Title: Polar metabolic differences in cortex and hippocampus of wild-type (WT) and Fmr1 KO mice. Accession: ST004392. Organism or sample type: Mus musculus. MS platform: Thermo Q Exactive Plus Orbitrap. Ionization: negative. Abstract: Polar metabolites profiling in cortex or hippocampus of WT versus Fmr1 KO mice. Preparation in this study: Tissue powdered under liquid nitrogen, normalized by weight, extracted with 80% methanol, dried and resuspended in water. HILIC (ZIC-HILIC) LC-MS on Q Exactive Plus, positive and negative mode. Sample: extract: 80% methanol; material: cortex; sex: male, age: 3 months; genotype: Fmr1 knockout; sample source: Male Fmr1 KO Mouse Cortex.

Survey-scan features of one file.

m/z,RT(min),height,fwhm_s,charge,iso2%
312.937,9.03,4.6e4,4,-,-
494.989,9.03,3.8e4,4,-,-
623.054,9.03,5.7e4,14,-,-
132.034,9.05,3.0e5,17,-,-
116.070,9.05,2.9e5,86,-,-
329.060,9.05,2.2e5,14,-,-
174.057,9.05,1.6e5,11,-,-
146.036,9.05,1.1e5,6,-,-
401.026,9.05,1.0e5,14,-,-
174.080,9.05,7.6e4,6,-,-
337.078,9.05,7.3e4,20,-,-
272.054,9.05,5.7e4,17,-,-
290.099,9.05,4.0e4,6,-,-
353.059,9.05,4.0e4,11,-,-
452.018,9.05,3.5e4,4,-,-
426.052,9.06,8.4e4,16,-,-
448.043,9.06,6.3e4,21,-,-
131.081,9.08,3.0e5,17,-,-
174.087,9.08,1.5e5,13,-,-
504.078,9.08,1.3e5,15,-,-
343.020,9.08,1.2e5,13,-,-
132.078,9.08,1.1e5,7,-,-
159.065,9.08,1.1e5,66,-,-
630.112,9.08,7.0e4,21,-,-
270.968,9.08,5.6e4,20,-,-
252.018,9.08,5.3e4,4,-,-
290.088,9.08,4.6e4,18,-,-
238.127,9.08,3.5e4,6,-,-
448.993,9.08,3.4e4,13,-,-
465.112,9.08,3.4e4,18,-,-
580.122,9.08,9.7e4,15,1,-
446.118,9.08,6.7e4,18,-,-
419.053,9.08,5.1e4,11,-,-
573.020,9.08,4.6e4,18,-,-
349.026,9.08,4.3e4,6,-,-
581.026,9.08,3.5e4,9,-,-
656.042,9.08,3.2e4,16,-,-
408.011,9.08,3.1e4,18,-,-
173.966,9.10,3.0e5,7,-,-
224.023,9.10,2.6e5,13,-,-
142.050,9.10,1.5e5,17,-,-
853.052,9.10,1.3e5,11,-,-
248.983,9.10,6.9e4,15,-,-
113.054,9.10,6.2e4,16,-,-
274.097,9.10,5.8e4,6,-,-
613.165,9.10,5.0e4,4,-,-
329.048,9.10,4.0e4,14,-,-
254.034,9.10,3.9e4,9,-,-
467.003,9.10,3.1e4,6,-,-
555.009,9.10,3.0e4,9,-,-
513.123,9.10,3.0e4,11,-,-
632.073,9.10,2.9e4,4,-,-
368.037,9.10,2.9e4,11,-,-
466.001,9.10,4.8e4,21,-,-
536.138,9.10,3.0e4,16,-,-
133.026,9.12,1.8e5,18,-,-
145.050,9.12,1.7e5,9,-,-
304.044,9.12,1.2e5,9,-,-
148.050,9.12,1.2e5,7,-,-
609.085,9.12,9.5e4,31,-,-
498.077,9.12,7.7e4,17,-,-
447.991,9.12,7.5e4,20,-,-
212.962,9.12,7.4e4,13,-,-
130.040,9.12,7.2e4,6,-,-
504.124,9.12,7.1e4,16,1,-
187.987,9.12,6.1e4,11,-,-
213.078,9.12,6.1e4,10,-,-
382.550,9.12,5.9e4,27,-,-
91.027,9.12,5.9e4,24,-,-
326.961,9.12,5.6e4,7,-,-
138.979,9.12,5.4e4,7,-,-
462.102,9.12,5.3e4,11,-,-
240.112,9.12,5.2e4,7,-,-
370.054,9.12,4.9e4,11,-,-
279.027,9.12,4.5e4,10,-,-
449.070,9.12,4.4e4,20,-,-
242.067,9.12,3.4e4,7,-,-
247.048,9.12,3.2e4,8,-,-
384.966,9.12,2.9e4,6,-,-
320.987,9.13,2.2e5,13,-,-
322.983,9.13,9.4e4,17,-,-
425.992,9.13,8.9e4,21,-,-
229.028,9.13,3.4e4,18,-,-
423.126,9.13,3.1e4,10,-,-
495.043,9.15,2.6e5,13,1,-
445.052,9.15,1.7e5,13,-,-
417.038,9.15,1.1e5,9,-,-
290.968,9.15,9.8e4,22,-,-
108.019,9.15,5.5e4,6,-,-
494.047,9.15,4.2e4,20,-,-
308.099,9.15,4.0e4,16,-,-
287.038,9.15,4.0e4,13,-,-
294.005,9.15,4.0e4,6,-,-
236.077,9.15,4.0e4,7,-,-
326.026,9.15,3.9e4,6,-,-
245.033,9.15,3.1e4,31,-,-
238.083,9.15,2.9e4,14,-,-
382.961,9.15,3.5e4,10,-,-
321.984,9.15,3.3e4,10,-,-
260.078,9.15,3.3e4,15,-,-
474.147,9.15,3.0e4,13,-,-
132.034,9.17,3.1e5,10,-,-
504.000,9.17,1.7e5,16,1,-
96.976,9.17,1.1e5,9,-,-
132.014,9.17,8.2e4,9,-,-
132.044,9.17,8.1e4,11,-,-
750.058,9.17,8.1e4,10,-,-
132.037,9.17,7.6e4,10,-,-
132.079,9.17,7.3e4,7,-,-
621.141,9.17,7.0e4,13,1,-
296.086,9.17,6.0e4,15,-,-
247.049,9.17,5.2e4,11,-,-
273.054,9.17,4.1e4,19,-,-
220.178,9.17,4.1e4,6,-,-
362.050,9.17,3.5e4,11,-,-
242.220,9.17,3.5e4,6,-,-
300.041,9.17,2.9e4,9,-,-
553.048,9.17,1.7e5,23,-,-
400.971,9.17,9.5e4,9,-,-
364.950,9.17,4.1e4,11,-,-
301.033,9.17,3.5e4,10,-,-
323.045,9.17,3.4e4,23,-,-
287.050,9.19,2.4e5,13,1,-
503.058,9.19,1.4e5,20,-,-
230.022,9.19,9.0e4,17,-,-
448.004,9.19,8.0e4,17,-,-
615.146,9.19,6.4e4,15,-,-
141.091,9.19,6.0e4,29,-,-
107.049,9.19,5.8e4,36,-,-
596.021,9.19,5.8e4,10,-,-
261.038,9.19,5.2e4,14,-,-
231.016,9.19,5.1e4,16,-,-
581.044,9.19,4.4e4,10,-,-
132.016,9.19,4.3e4,6,-,-
470.047,9.19,4.3e4,13,-,-
189.131,9.19,3.8e4,27,-,-
204.051,9.19,3.7e4,7,-,-
93.016,9.19,3.6e4,11,-,-
303.024,9.19,3.2e4,11,-,-
363.034,9.19,3.0e4,4,-,-
429.058,9.20,1.5e5,16,-,-
416.027,9.20,7.3e4,16,-,-
648.068,9.20,4.6e4,14,-,-
324.945,9.22,2.3e5,15,-,-
256.094,9.22,1.8e5,14,-,-
179.988,9.22,1.2e5,178,-,-
143.070,9.22,8.5e4,37,-,-
548.150,9.22,8.2e4,12,1,-
684.052,9.22,6.6e4,16,1,-
207.955,9.22,6.4e4,14,-,-
323.009,9.22,5.1e4,19,-,-
113.023,9.22,5.1e4,30,-,-
138.019,9.22,4.5e4,9,-,-
137.060,9.22,4.3e4,10,-,-
100.039,9.22,3.8e4,7,-,-
478.048,9.22,3.4e4,10,-,-
275.101,9.22,3.3e4,16,-,-
227.165,9.22,2.9e4,6,-,-
401.006,9.22,1.5e5,15,1,-
598.141,9.22,7.8e4,14,-,-
606.023,9.22,7.3e4,11,-,-
564.134,9.22,6.4e4,14,-,-
657.099,9.22,3.2e4,11,-,-
302.028,9.24,1.8e5,10,-,-
205.960,9.24,1.7e5,24,-,-
85.028,9.24,1.6e5,14,-,-
173.008,9.24,8.6e4,13,-,-
628.057,9.24,8.6e4,16,1,-
268.086,9.24,6.1e4,16,-,-
185.154,9.24,5.8e4,32,-,-
440.912,9.24,5.6e4,11,-,-
192.017,9.24,4.4e4,11,-,-
174.024,9.24,4.3e4,9,-,-
382.996,9.24,3.9e4,17,-,-
563.068,9.24,3.6e4,21,-,-
384.912,9.24,3.6e4,13,-,-
220.146,9.24,3.3e4,11,-,-
143.959,9.24,3.2e4,10,-,-
484.993,9.24,3.0e4,10,-,-
313.044,9.24,2.9e4,19,-,-
325.033,9.25,1.3e5,17,1,-
534.983,9.25,5.3e4,13,-,-
478.984,9.25,3.8e4,17,-,-
466.982,9.25,3.6e4,13,-,-
402.923,9.25,3.5e4,16,-,-
428.056,9.25,3.0e4,13,-,-
210.028,9.27,2.5e5,17,-,-
552.994,9.27,2.2e5,10,1,-
647.065,9.27,2.2e5,12,-,-
460.086,9.27,2.0e5,16,-,-
547.084,9.27,7.4e4,13,1,-
402.991,9.27,6.5e4,10,-,-
280.023,9.27,5.9e4,18,-,-
511.037,9.27,5.3e4,15,-,-
186.114,9.27,4.9e4,9,-,-
296.038,9.27,4.7e4,25,-,-
531.050,9.27,4.7e4,16,-,-
324.011,9.27,4.7e4,13,-,-
476.933,9.27,3.2e4,11,-,-
345.011,9.27,3.2e4,16,-,-
499.061,9.27,3.2e4,17,-,-
228.957,9.29,2.5e5,17,-,-
90.970,9.29,9.9e4,32,-,-
340.993,9.29,9.6e4,18,-,-
203.067,9.29,8.7e4,16,-,-
111.019,9.29,8.6e4,44,-,-
89.020,9.29,5.0e4,23,-,-
328.981,9.29,3.5e4,14,-,-
380.027,9.29,3.1e4,9,-,-
380.945,9.29,2.6e5,13,1,-
345.023,9.31,1.9e5,22,1,-
103.039,9.31,1.8e5,22,-,-
278.034,9.31,9.1e4,26,-,-
461.047,9.31,7.3e4,13,-,-
230.114,9.31,6.2e4,17,-,-
185.056,9.31,6.0e4,20,-,-
458.977,9.31,5.7e4,17,-,-
120.055,9.31,5.4e4,14,-,-
416.966,9.31,3.8e4,13,-,-
461.090,9.31,3.3e4,17,-,-
516.055,9.31,2.9e4,20,-,-
248.957,9.32,1.3e5,17,-,-
280.104,9.32,1.2e5,17,-,-
400.959,9.32,4.0e4,14,-,-
107.035,9.34,1.7e5,13,-,-
303.035,9.34,1.3e5,19,-,-
153.091,9.34,4.8e4,29,-,-
108.019,9.34,4.6e4,19,-,-
295.031,9.34,4.1e4,10,-,-
74.989,9.34,3.7e4,13,-,-
175.115,9.34,3.7e4,14,-,-
198.954,9.34,3.6e4,10,-,-
220.178,9.34,3.4e4,16,-,-
113.034,9.34,3.1e4,10,-,-
317.110,9.34,3.0e4,20,-,-
360.016,9.34,2.9e5,13,-,-
251.003,9.34,5.7e4,13,-,-
477.078,9.34,3.4e4,26,-,-
317.028,9.36,9.3e4,12,-,-
172.957,9.36,6.4e4,24,-,-
242.078,9.36,4.7e4,13,-,-
671.076,9.36,4.6e4,12,1,-
110.999,9.36,3.5e4,20,-,-
133.051,9.36,3.0e4,6,-,-
177.040,9.36,3.0e4,10,-,-
511.107,9.37,5.6e4,21,-,-
515.056,9.37,3.9e4,16,-,-
422.956,9.37,2.8e4,23,-,-
476.075,9.38,2.2e5,24,-,-
464.048,9.38,6.5e4,8,-,-
154.946,9.38,4.6e4,17,-,-
138.019,9.38,4.2e4,14,-,-
360.971,9.38,3.9e4,12,-,-
147.035,9.38,3.6e4,12,-,-
413.026,9.39,4.5e4,19,-,-
243.027,9.41,2.9e5,20,-,-
258.038,9.41,1.7e5,18,-,-
130.022,9.41,1.1e5,20,-,-
331.992,9.41,6.6e4,9,-,-
100.039,9.41,4.5e4,7,-,-
94.029,9.41,3.8e4,10,-,-
135.044,9.41,3.6e4,22,-,-
369.977,9.41,3.1e4,9,-,-
170.081,9.41,2.9e4,6,-,-
384.965,9.41,2.9e4,16,-,-
173.015,9.43,1.2e5,23,-,-
101.059,9.43,1.0e5,39,-,-
229.083,9.43,9.4e4,16,-,-
192.022,9.43,8.2e4,17,-,-
165.018,9.43,6.0e4,29,-,-
369.022,9.43,3.8e4,17,-,-
445.123,9.43,3.4e4,12,-,-
360.087,9.43,2.9e4,10,-,-
303.013,9.44,1.0e5,11,-,-
257.114,9.44,5.3e4,13,-,-
288.950,9.44,3.2e4,7,-,-
132.056,9.46,1.2e5,12,-,-
136.032,9.46,1.1e5,40,-,-
310.010,9.46,7.8e4,9,-,-
91.029,9.46,7.0e4,6,-,-
83.024,9.46,5.5e4,14,-,-
74.992,9.46,4.7e4,24,-,-
517.038,9.46,2.7e5,14,-,-
421.006,9.46,1.2e5,11,1,-
379.028,9.48,2.4e5,10,1,-
297.955,9.48,9.7e4,14,-,-
377.013,9.48,8.8e4,19,-,-
267.074,9.48,7.4e4,21,-,-
429.021,9.48,7.2e4,10,-,-
171.040,9.48,5.5e4,19,-,-
83.012,9.48,5.1e4,42,-,-
239.016,9.48,4.5e4,10,-,-
308.924,9.48,4.0e4,9,-,-
201.113,9.48,4.0e4,22,-,-
254.053,9.48,4.0e4,12,-,-
325.078,9.48,3.9e4,17,-,-
481.167,9.48,3.4e4,17,-,-
466.999,9.48,3.1e4,13,-,-
166.065,9.48,2.9e4,6,-,-
326.934,9.49,8.7e4,7,-,-
407.027,9.49,3.1e4,14,-,-
420.965,9.49,3.1e4,10,-,-
233.078,9.51,1.5e5,21,-,-
111.008,9.51,1.2e5,24,-,-
217.989,9.51,1.1e5,19,-,-
577.059,9.51,8.6e4,10,1,-
161.993,9.51,7.4e4,19,-,-
439.050,9.51,6.4e4,10,1,-
279.945,9.51,4.5e4,14,-,-
518.041,9.51,4.2e4,13,-,-
460.035,9.51,3.9e4,9,-,-
400.990,9.51,4.6e4,10,-,-
495.183,9.51,3.5e4,10,1,-
209.030,9.53,2.4e5,24,-,-
421.039,9.53,1.9e5,8,1,-
488.059,9.53,1.3e5,13,-,-
260.089,9.53,9.4e4,18,-,-
228.028,9.53,7.1e4,16,1,-
437.034,9.53,6.5e4,7,-,-
145.086,9.53,5.4e4,14,-,-
370.031,9.53,3.4e4,12,-,-
174.016,9.53,3.1e4,10,-,-
459.031,9.53,2.4e5,9,-,-
231.027,9.53,4.7e4,16,-,-
364.944,9.53,4.0e4,12,-,-
138.979,9.55,1.3e5,26,-,-
386.956,9.55,3.9e4,12,-,-
618.004,9.55,3.7e4,12,-,-
133.991,9.55,3.4e4,27,-,-
425.038,9.55,3.4e4,12,-,-
229.000,9.55,3.4e4,13,-,-
379.008,9.55,2.9e4,10,-,-
447.036,9.55,2.8e4,6,-,-
396.115,9.56,3.4e4,20,-,-
98.972,9.58,2.6e5,7,-,-
231.016,9.58,8.7e4,17,-,-
377.922,9.58,7.9e4,14,-,-
357.947,9.58,7.6e4,17,-,-
238.992,9.58,6.5e4,12,-,-
307.007,9.58,6.5e4,16,-,-
239.993,9.58,5.9e4,10,-,-
715.981,9.58,5.9e4,9,-,-
813.959,9.58,5.9e4,9,-,-
269.091,9.58,4.2e4,17,-,-
489.042,9.58,4.1e4,10,-,-
463.114,9.58,3.7e4,20,-,-
439.086,9.58,3.4e4,14,-,-
229.023,9.58,3.2e4,12,-,-
442.052,9.58,3.2e4,22,-,-
267.971,9.58,3.2e4,6,-,-
155.107,9.58,3.0e4,6,-,-
230.015,9.58,2.8e5,18,-,-
334.975,9.58,3.2e4,13,-,-
143.107,9.60,2.7e5,99,-,-
96.964,9.60,2.0e5,12,-,-
259.971,9.60,1.6e5,16,-,-
142.015,9.60,1.6e5,16,-,-
500.931,9.60,8.3e4,13,-,-
140.006,9.60,7.7e4,16,-,-
424.966,9.60,4.4e4,10,-,-
74.992,9.60,3.4e4,6,-,-
455.925,9.60,3.2e4,17,-,-
598.908,9.60,3.2e4,13,-,-
126.055,9.60,3.1e4,9,-,-
250.145,9.60,2.9e4,14,-,-
335.966,9.61,1.0e5,14,-,-
476.985,9.61,3.2e4,14,-,-
574.962,9.63,6.8e4,13,-,-
298.024,9.63,6.0e4,17,-,-
175.946,9.63,5.5e4,22,-,-
152.926,9.63,5.0e4,12,-,-
201.051,9.63,5.0e4,12,-,-
146.081,9.63,4.8e4,19,-,-
234.913,9.63,4.7e4,18,-,-
227.032,9.63,3.8e4,7,-,-
463.064,9.63,3.0e4,13,-,-
323.048,9.63,8.3e4,20,-,-
382.135,9.63,3.2e4,19,-,-
96.977,9.65,1.4e5,6,-,-
78.962,9.65,1.2e5,17,-,-
96.958,9.65,8.9e4,6,-,-
288.997,9.65,8.1e4,16,-,-
672.939,9.65,6.8e4,12,-,-
78.950,9.65,6.7e4,6,-,-
141.008,9.65,5.6e4,14,-,-
113.054,9.65,5.6e4,9,-,-
479.870,9.65,4.8e4,16,-,-
406.048,9.65,4.3e4,20,-,-
192.990,9.65,4.1e4,13,-,-
156.066,9.65,4.0e4,20,-,-
220.178,9.65,3.5e4,7,-,-
350.934,9.65,7.9e4,14,-,-
457.888,9.67,2.8e5,13,1,-
176.926,9.67,1.9e5,9,-,-
433.942,9.67,1.0e5,13,-,-
531.920,9.67,9.2e4,12,-,-
112.984,9.67,7.2e4,27,-,-
308.058,9.67,6.3e4,23,-,-
404.053,9.67,5.5e4,23,-,-
93.016,9.67,5.3e4,19,-,-
